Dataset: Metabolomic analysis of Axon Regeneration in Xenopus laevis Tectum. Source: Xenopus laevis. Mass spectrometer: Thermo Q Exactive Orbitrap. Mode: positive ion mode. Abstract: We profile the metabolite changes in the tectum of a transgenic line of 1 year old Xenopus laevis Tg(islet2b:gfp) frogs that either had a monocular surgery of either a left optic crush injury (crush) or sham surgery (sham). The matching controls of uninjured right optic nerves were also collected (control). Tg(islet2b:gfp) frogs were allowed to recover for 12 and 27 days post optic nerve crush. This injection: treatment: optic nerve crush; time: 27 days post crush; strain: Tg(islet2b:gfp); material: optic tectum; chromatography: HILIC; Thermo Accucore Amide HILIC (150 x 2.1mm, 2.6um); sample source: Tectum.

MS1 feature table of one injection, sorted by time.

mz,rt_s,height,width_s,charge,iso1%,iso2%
268.2105,188,1.2e5,4,-,-,-
599.3874,188,1.2e5,4,1,37,-
200.2365,188,1.2e5,4,-,-,-
729.4155,188,1.2e5,5,-,-,-
215.1246,189,1.5e5,5,-,-,-
104.1068,191,4.4e5,6,-,-,-
360.3608,193,1.6e6,4,1,28,-
88.1123,193,1.6e6,3,-,-,-
113.1072,193,1.4e6,4,1,7,-
137.0453,193,1.1e6,4,1,5,-
146.1170,193,1.1e6,3,-,-,-
105.1103,193,1.1e6,3,-,-,-
167.1537,193,1.0e6,4,1,12,-
318.2908,193,1.0e6,4,1,18,31
79.9901,193,9.9e5,3,-,-,-
233.2003,193,9.7e5,4,1,16,-
282.3144,193,8.8e5,4,1,20,21
279.0922,193,8.0e5,5,1,17,-
95.0605,193,7.4e5,3,-,-,-
346.3089,193,6.2e5,4,1,29,-
228.2677,193,5.5e5,4,1,13,-
87.1001,193,5.5e5,3,-,-,-
81.0451,193,5.4e5,4,-,-,-
182.1030,193,5.4e5,4,-,-,-
130.1587,193,5.2e5,4,-,-,-
102.1278,193,5.1e5,5,1,6,-
314.3039,193,4.3e5,6,1,24,-
125.1071,193,4.2e5,4,-,-,-
69.0452,193,4.2e5,3,-,-,-
263.0878,193,4.0e5,4,1,18,-
75.1002,193,3.9e5,4,-,-,-
348.2089,193,3.8e5,5,-,-,-
123.0789,193,3.8e5,4,-,-,-
141.1381,193,3.7e5,6,1,7,-
118.0861,193,3.6e5,4,-,-,-
348.3245,193,3.6e5,4,1,24,-
326.3767,193,3.3e5,4,1,17,-
318.2778,193,3.3e5,4,1,26,-
271.2733,193,3.2e5,5,1,15,-
139.1225,193,3.2e5,4,-,-,-
313.3199,193,3.1e5,6,1,21,-
111.0916,193,3.1e5,4,-,-,-
368.4235,193,3.0e5,4,1,23,-
342.3352,193,2.9e5,3,-,-,-
273.1661,193,2.9e5,4,-,-,-
299.3045,193,2.8e5,5,1,20,-
285.2889,193,2.8e5,5,1,21,-
228.2313,193,2.8e5,4,1,16,-
272.1845,193,2.7e5,5,-,-,-
114.0661,193,2.7e5,4,-,-,-
312.2883,193,2.5e5,5,-,-,-
154.0718,193,2.5e5,4,-,-,-
270.2781,193,2.5e5,4,1,17,19
296.2935,193,2.5e5,3,-,-,-
217.1039,193,2.5e5,4,-,-,-
305.1557,193,2.5e5,4,-,-,-
118.1225,193,2.4e5,4,-,-,-
97.0762,193,2.3e5,4,-,-,-
258.2781,193,2.3e5,4,-,-,-
195.1485,193,2.1e5,4,1,16,-
102.0551,193,2.1e5,3,-,-,-
286.3092,193,2.1e5,4,-,-,-
261.1298,193,2.0e5,5,-,-,-
366.2907,193,2.0e5,5,-,-,-
144.9816,193,1.9e5,4,-,-,-
242.2832,193,1.9e5,4,-,-,-
272.2572,193,1.7e5,4,-,-,-
153.1381,193,1.7e5,4,-,-,-
277.1129,193,1.7e5,4,-,-,-
780.5506,193,1.6e5,8,1,58,-
316.2106,193,1.6e5,4,-,-,-
127.1227,193,1.6e5,4,-,-,-
462.3477,193,1.6e5,6,1,31,28
312.3612,193,1.5e5,4,-,-,-
338.2594,193,1.5e5,6,-,-,-
230.2469,193,1.4e5,4,-,-,-
84.0641,193,1.4e5,5,-,-,-
136.0614,193,1.4e5,4,-,-,-
208.1172,193,1.4e5,5,-,-,-
91.0543,193,1.4e5,4,-,-,-
205.0786,193,1.4e5,4,-,-,-
374.3401,193,1.4e5,6,-,-,-
316.3197,193,1.3e5,6,-,-,-
116.1069,193,1.3e5,5,-,-,-
270.3144,193,1.3e5,6,-,-,-
101.1074,193,1.3e5,4,-,-,-
330.3141,193,1.3e5,6,-,-,-
349.1817,193,1.3e5,5,-,-,-
365.1557,193,1.2e5,4,-,-,-
203.1747,193,1.2e5,5,-,-,-
340.3196,193,1.2e5,5,-,-,-
158.1534,193,1.2e5,5,-,-,-
806.5663,195,5.0e5,6,1,52,20
782.5667,195,2.4e5,5,1,52,-
87.0920,196,1.8e5,4,-,-,-
83.0607,203,2.9e5,7,-,-,-
105.0423,208,1.6e6,4,1,9,-
113.1072,208,2.9e5,4,-,-,-
256.2988,210,1.6e6,5,1,18,1
102.0914,210,1.2e6,5,1,7,-
300.3248,210,1.0e6,5,1,20,-
79.9901,210,9.0e5,5,-,-,-
360.3609,210,6.1e5,5,1,22,3
141.1381,210,4.9e5,4,-,-,-
167.1537,210,4.7e5,5,1,9,-
282.3144,210,4.6e5,5,1,22,27
318.2909,210,4.6e5,4,1,21,29
95.0606,210,4.2e5,5,-,-,-
248.2210,210,4.1e5,5,1,13,-
146.1171,210,3.7e5,5,1,6,-
746.6030,210,3.5e5,5,1,58,13
279.0922,210,3.5e5,5,1,19,-
346.3090,210,3.1e5,4,1,19,-
734.5670,210,3.0e5,5,1,58,17
782.5666,210,3.0e5,5,1,45,-
88.1124,210,3.0e5,5,-,-,-
87.0920,210,2.9e5,4,-,-,-
314.3040,210,2.8e5,5,1,22,-
233.2003,210,2.8e5,5,1,20,-
758.5666,210,2.8e5,5,1,47,-
81.0451,210,2.6e5,5,-,-,-
137.0454,210,2.5e5,4,-,-,-
342.3353,210,2.5e5,4,1,25,-
273.1661,210,2.3e5,4,1,17,-
123.0789,210,2.2e5,5,-,-,-
285.2889,210,2.1e5,5,1,15,-
139.1225,210,2.1e5,4,-,-,-
263.0879,210,1.9e5,4,1,15,-
217.1039,210,1.9e5,4,-,-,-
102.1278,210,1.9e5,5,-,-,-
313.3200,210,1.9e5,5,1,18,-
228.2678,210,1.8e5,5,-,-,-
118.0861,210,1.7e5,4,-,-,-
299.3045,210,1.7e5,5,1,24,-
195.1485,210,1.6e5,5,-,-,-
111.0916,210,1.5e5,4,-,-,-
312.2883,210,1.5e5,5,1,17,-
344.2265,210,1.5e5,4,-,-,-
296.2935,210,1.5e5,5,-,-,-
388.2525,210,1.5e5,5,1,15,-
144.9817,210,1.5e5,4,-,-,-
118.1225,210,1.4e5,4,-,-,-
348.3246,210,1.4e5,5,1,21,-
730.5352,210,1.4e5,5,1,35,-
326.3768,210,1.4e5,5,1,20,-
348.2089,210,1.3e5,5,1,15,-
300.2005,210,1.3e5,5,-,-,-
318.2779,210,1.3e5,4,1,21,-
532.3823,210,1.3e5,5,-,-,-
368.4236,210,1.3e5,5,1,27,-
353.1438,210,1.3e5,5,-,-,-
706.5355,210,1.3e5,5,1,32,-
786.5979,210,1.2e5,5,1,64,-
316.3197,210,1.2e5,5,-,-,-
74.0969,215,1.4e6,3,-,-,-
105.0423,215,1.1e6,5,1,3,-
102.0914,215,6.5e5,5,1,6,-
79.9901,215,3.5e5,5,-,-,-
87.0919,215,1.9e5,4,-,-,-
86.0967,216,1.4e6,13,1,12,-
304.2985,217,1.4e6,6,1,21,3
100.1122,217,1.3e6,6,-,-,-
329.3148,217,1.2e6,6,1,22,-
256.2987,217,1.2e6,7,1,17,-
298.3092,217,1.1e6,6,1,21,3
126.1274,217,8.3e5,4,1,8,-
300.3248,217,7.2e5,7,1,23,2
248.2210,217,4.9e5,6,1,14,-
113.1072,217,4.8e5,6,1,7,-
141.1381,217,4.7e5,9,1,9,-
360.3608,217,4.3e5,7,1,25,-
137.0453,217,3.7e5,4,-,-,-
279.0921,217,3.5e5,6,1,18,-
318.2908,217,3.1e5,6,-,-,-
146.1170,217,3.1e5,7,-,-,-
282.3143,217,2.9e5,7,-,-,-
125.1070,217,2.9e5,4,1,10,-
195.1485,217,2.2e5,6,1,11,-
271.2732,217,2.1e5,6,1,18,-
273.1660,217,2.1e5,4,-,-,-
285.2888,217,2.0e5,6,1,14,-
233.2003,217,1.9e5,7,1,22,-
342.3352,217,1.8e5,7,-,-,-
130.1587,217,1.8e5,4,-,-,-
139.1225,217,1.8e5,6,-,-,-
118.0861,217,1.7e5,6,-,-,-
576.4081,217,1.6e5,6,1,22,-
346.3089,217,1.5e5,7,-,-,-
219.1483,217,1.5e5,4,1,15,-
526.2906,217,1.5e5,6,1,40,-
155.1173,217,1.4e5,4,-,-,-
532.3822,217,1.4e5,6,1,29,-
344.2264,217,1.4e5,7,1,14,-
217.1038,217,1.3e5,4,-,-,-
127.1227,217,1.3e5,4,-,-,-
263.0878,217,1.3e5,7,-,-,-
316.3197,217,1.3e5,6,1,21,-
118.1225,217,1.3e5,4,-,-,-
196.2053,217,1.2e5,4,-,-,-
337.2390,217,1.2e5,6,-,-,-
301.2836,224,1.1e6,9,-,-,-
79.9900,224,1.8e5,4,-,-,-
74.0969,225,1.4e6,6,-,-,-
105.0423,225,6.6e5,8,-,-,-
102.1277,226,4.8e5,6,-,-,-
329.3147,228,1.1e6,4,-,-,-
298.3091,228,6.1e5,5,-,-,-
126.1274,228,6.0e5,5,1,8,-
146.1170,228,2.3e5,5,1,7,4
137.0453,228,1.7e5,4,-,-,-
282.3142,228,1.6e5,8,-,-,-
305.3018,228,1.5e5,8,-,-,-
568.3372,228,1.3e5,16,-,-,-
86.0967,229,1.6e6,6,-,-,-
74.0968,229,1.6e6,4,-,-,-
100.1121,229,1.3e6,7,1,6,-
102.0914,229,4.1e5,8,-,-,-
111.0915,229,1.9e5,13,-,-,-
79.9900,230,1.4e5,4,-,-,-
105.0423,234,3.4e5,5,1,5,-
333.3327,234,1.7e5,6,-,-,-
282.3142,234,1.5e5,5,1,20,29
167.1536,234,1.4e5,8,-,-,-
74.0968,235,1.5e6,6,-,-,-
301.2835,235,1.4e6,7,-,-,-
83.0607,235,6.2e5,5,1,7,-
304.2983,235,5.4e5,6,-,-,-
522.3531,235,3.1e5,20,-,-,-
102.0913,235,2.8e5,6,1,6,-
496.3374,235,2.1e5,17,1,26,-
146.1169,235,2.0e5,6,-,-,-
494.3218,235,1.6e5,18,1,26,5
158.1533,235,1.5e5,6,-,-,-
118.1224,236,2.3e5,8,-,-,-
104.1070,240,6.5e5,9,-,-,-
113.1072,241,7.3e5,10,-,-,-
118.1225,241,5.2e5,3,-,-,-
158.1533,241,2.2e5,4,-,-,-
111.0915,248,1.7e6,4,1,6,-
304.2984,248,1.5e6,4,1,22,2
298.3090,248,1.1e6,4,1,20,-
256.2986,248,1.1e6,4,1,18,-
97.0761,248,8.4e5,4,1,6,-
158.1533,248,7.3e5,4,1,9,-
126.1274,248,6.9e5,4,1,8,-
88.1123,248,6.7e5,4,-,-,-
105.1103,248,6.3e5,4,-,-,-
95.0605,248,5.9e5,4,-,-,-
246.2052,248,5.4e5,4,1,15,-
125.1070,248,5.4e5,4,1,7,-
146.1169,248,5.2e5,4,1,8,6
300.3246,248,5.2e5,4,1,21,-
87.1000,248,5.0e5,4,-,-,-
282.3142,248,4.8e5,4,1,22,17
360.3606,248,4.4e5,4,1,29,-
87.0919,248,4.2e5,4,-,-,-
116.1068,248,3.7e5,4,-,-,-
167.1536,248,3.7e5,4,1,8,-
79.9900,248,3.6e5,4,-,-,-
141.1380,248,3.2e5,4,1,10,-
139.1224,248,3.1e5,4,1,6,-
342.3350,248,2.7e5,4,1,26,-
81.0450,248,2.4e5,4,-,-,-
318.2907,248,2.2e5,4,1,22,38
168.1255,248,2.2e5,5,-,-,-
196.1567,248,2.1e5,4,-,-,-
129.1018,248,2.1e5,4,-,-,-
239.2237,248,1.9e5,4,-,-,-
123.0788,248,1.8e5,4,-,-,-
620.4339,248,1.8e5,4,1,34,13
196.2052,248,1.8e5,4,1,17,-
273.1659,248,1.7e5,4,1,10,-
130.1586,248,1.7e5,4,1,15,-
576.4079,248,1.7e5,4,1,37,-
285.2887,248,1.6e5,4,1,23,-
182.1281,248,1.6e5,4,-,-,-
388.2521,248,1.5e5,4,1,12,-
168.1124,248,1.5e5,4,1,14,-
344.2262,248,1.5e5,4,1,22,-
346.3087,248,1.5e5,4,1,25,-
305.1555,248,1.5e5,4,-,-,-
296.2933,248,1.4e5,5,-,-,-
153.1380,248,1.4e5,4,-,-,-
155.1172,248,1.4e5,4,-,-,-
103.0947,248,1.4e5,3,-,-,-
462.3475,248,1.4e5,4,1,25,30
532.3819,248,1.3e5,4,1,34,-
263.0876,248,1.3e5,4,-,-,-
664.4600,248,1.3e5,4,1,37,-
352.1806,248,1.3e5,4,1,25,-
69.0452,248,1.2e5,8,-,-,-
368.3505,248,1.2e5,6,-,-,-
314.3038,248,1.2e5,4,1,17,-
248.2208,248,1.2e5,4,-,-,-
432.2783,248,1.2e5,4,1,18,-
143.1173,248,1.2e5,4,-,-,-
118.1225,251,1.6e6,7,-,-,-
153.0895,251,1.1e6,5,-,-,-
155.0866,251,3.6e5,6,1,4,-
117.1133,251,2.3e5,6,-,-,-
126.1274,251,2.3e5,3,-,-,-
296.2086,251,1.3e5,4,1,19,-
74.0969,252,4.4e5,7,-,-,-
153.0895,256,1.2e6,3,-,-,-
118.1224,256,1.1e6,5,-,-,-
83.0606,256,6.8e5,4,1,4,-
155.0865,256,3.6e5,4,-,-,-
105.0423,256,3.5e5,4,-,-,-
102.0914,256,3.4e5,4,1,5,-
167.1536,257,2.4e5,4,1,9,-
210.1327,261,1.6e6,10,1,9,1
118.1224,261,1.5e6,5,1,7,-
202.1793,261,1.5e6,5,-,-,-
113.1072,261,1.4e6,5,-,-,-
104.1070,261,1.4e6,4,1,5,-
102.1278,261,8.9e5,6,-,-,-
285.3332,261,8.7e5,6,-,-,-
86.0967,261,8.4e5,3,-,-,-
83.0607,261,7.1e5,4,-,-,-
332.3296,261,5.0e5,5,1,24,-
111.0916,261,4.6e5,6,1,6,-
337.1448,261,4.0e5,6,1,21,2
304.2985,261,3.9e5,6,1,24,-
117.1133,261,3.9e5,4,1,6,-
298.3091,261,3.1e5,5,1,17,-
102.0914,261,2.9e5,4,-,-,-
168.1255,261,2.2e5,5,1,5,34
97.0762,261,1.6e5,6,-,-,-
360.3608,261,1.3e5,5,-,-,-
74.0969,265,8.1e5,7,-,-,-
118.1225,265,5.5e5,4,-,-,-
153.0896,268,1.3e6,3,-,-,-
105.0423,268,6.6e5,4,1,4,-
155.0866,268,4.4e5,3,-,-,-
117.1133,268,2.5e5,6,-,-,-
79.9901,268,1.4e5,4,-,-,-
88.1123,268,1.4e5,4,-,-,-
232.1146,269,2.0e5,4,-,-,-
104.1070,272,6.4e5,6,-,-,-
104.1070,274,6.9e5,3,-,-,-
210.1328,276,1.3e6,4,-,-,-
74.0968,276,1.0e6,6,-,-,-
153.0896,276,8.3e5,4,-,-,-
118.1225,276,7.5e5,4,-,-,-
332.3297,276,3.8e5,4,1,22,-
155.0866,276,2.7e5,4,1,5,-
232.1146,276,2.5e5,4,1,9,-
256.2987,276,2.5e5,4,1,15,-
298.3091,276,2.1e5,4,1,21,-
117.1133,276,1.8e5,4,-,-,-
74.0969,277,5.3e5,4,-,-,-
86.0967,277,3.5e5,3,1,5,-
105.0423,277,3.4e5,5,1,5,-
83.0607,277,2.7e5,4,1,4,-
74.0969,281,2.2e5,4,-,-,-
74.0969,283,2.2e5,17,-,-,-
74.0969,285,1.8e5,8,-,-,-
105.0423,289,2.1e5,4,-,-,-
86.0967,289,1.4e5,4,1,5,-
210.1328,290,2.3e5,3,1,8,-
332.3297,290,1.3e5,4,1,26,5
105.0423,297,1.6e5,6,1,5,-
104.1070,316,1.5e6,5,1,0,-
79.9901,316,1.4e5,3,-,-,-
104.1070,317,9.0e5,3,1,0,-
284.3299,317,1.6e5,4,1,20,3
104.1070,338,1.4e5,4,-,-,-
105.0423,342,1.4e5,7,-,-,-
284.3299,351,1.6e5,3,1,18,2
105.0423,363,7.1e5,6,1,4,-
284.3300,365,2.5e5,6,1,19,2
284.3300,378,1.4e5,4,1,20,-
104.1071,384,2.4e5,5,-,-,-
284.3300,384,2.4e5,4,1,19,-
104.1070,394,4.0e5,6,1,11,-
284.3300,397,2.5e5,7,1,20,-
104.1071,400,5.5e5,7,-,-,-
104.1071,402,5.7e5,6,-,-,-
284.3299,408,4.6e5,3,1,19,2
102.0914,408,1.9e5,3,1,6,-
79.9900,408,1.7e5,3,1,2,7
83.0607,408,1.6e5,3,-,-,-
105.1103,408,1.2e5,3,-,-,-
104.1070,410,1.6e5,5,-,-,-
284.3300,415,4.8e5,4,1,20,-
74.0969,415,1.5e5,4,1,5,-
104.1070,418,2.4e5,4,-,-,-
74.0969,423,2.4e5,4,1,5,-
102.0914,423,1.3e5,4,1,5,-
105.0423,425,1.3e6,4,1,4,-
79.9901,425,1.3e5,5,-,-,-
74.0969,432,1.2e5,4,-,-,-
284.3300,436,6.3e5,4,1,21,2
105.0424,436,4.7e5,6,-,-,-
113.1073,436,1.5e5,3,1,8,-
74.0969,436,1.5e5,4,1,5,-
104.1070,441,7.0e5,6,-,-,-
105.0423,441,6.4e5,9,-,-,-
74.0969,445,2.3e5,7,-,-,-
102.0914,445,1.5e5,7,1,6,-
